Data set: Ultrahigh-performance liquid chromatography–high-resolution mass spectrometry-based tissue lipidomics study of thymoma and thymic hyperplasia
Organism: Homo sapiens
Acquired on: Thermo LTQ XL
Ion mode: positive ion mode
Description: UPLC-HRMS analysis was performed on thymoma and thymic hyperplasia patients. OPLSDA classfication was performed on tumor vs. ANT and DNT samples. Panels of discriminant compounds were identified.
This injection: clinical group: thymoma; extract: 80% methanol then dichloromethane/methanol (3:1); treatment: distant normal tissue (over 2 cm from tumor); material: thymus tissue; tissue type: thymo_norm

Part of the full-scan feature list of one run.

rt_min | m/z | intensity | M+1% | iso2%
2.64 | 407.332 | 1.4e4 | 10 | -
2.64 | 198.206 | 7.4e3 | - | -
2.64 | 500.423 | 4.8e3 | - | -
2.65 | 484.471 | 3.7e4 | 25 | -
2.67 | 338.331 | 7.9e3 | - | -
2.67 | 384.401 | 5.5e3 | - | -
2.67 | 338.352 | 5.3e3 | - | -
2.69 | 166.086 | 4.9e3 | - | -
2.69 | 454.424 | 4.4e3 | - | -
2.71 | 171.067 | 4.1e3 | - | -
2.72 | 104.070 | 1.0e4 | - | -
2.72 | 200.080 | 5.5e3 | - | -
2.74 | 383.399 | 3.1e4 | - | -
2.81 | 115.123 | 2.1e4 | - | -
2.83 | 198.203 | 7.8e3 | - | -
2.83 | 429.388 | 4.3e3 | - | -
2.85 | 670.466 | 2.7e4 | 35 | 7
2.85 | 642.435 | 2.6e4 | 46 | 7
2.85 | 180.102 | 4.6e3 | - | -
2.87 | 378.372 | 4.1e3 | - | -
2.90 | 424.333 | 8.2e3 | 33 | -
2.90 | 464.429 | 3.8e3 | - | -
2.94 | 384.336 | 7.4e3 | - | -
2.96 | 698.497 | 8.9e3 | 55 | -
2.98 | 354.373 | 4.8e4 | 14 | -
3.03 | 516.424 | 1.6e4 | 27 | -
3.03 | 488.393 | 1.2e4 | 31 | -
3.07 | 144.102 | 8.3e3 | - | -
3.10 | 110.060 | 8.3e3 | - | -
3.10 | 429.392 | 5.5e3 | - | -
3.10 | 200.080 | 4.3e3 | - | -
3.14 | 225.149 | 8.7e3 | - | -
3.18 | 200.081 | 5.0e3 | - | -
3.21 | 125.107 | 3.3e4 | - | -
3.21 | 384.364 | 4.6e3 | - | -
3.21 | 570.441 | 3.9e3 | - | -
3.23 | 194.060 | 4.8e3 | - | -
3.23 | 200.082 | 4.2e3 | - | -
3.27 | 198.209 | 6.6e3 | - | -
3.30 | 424.487 | 4.0e3 | - | -
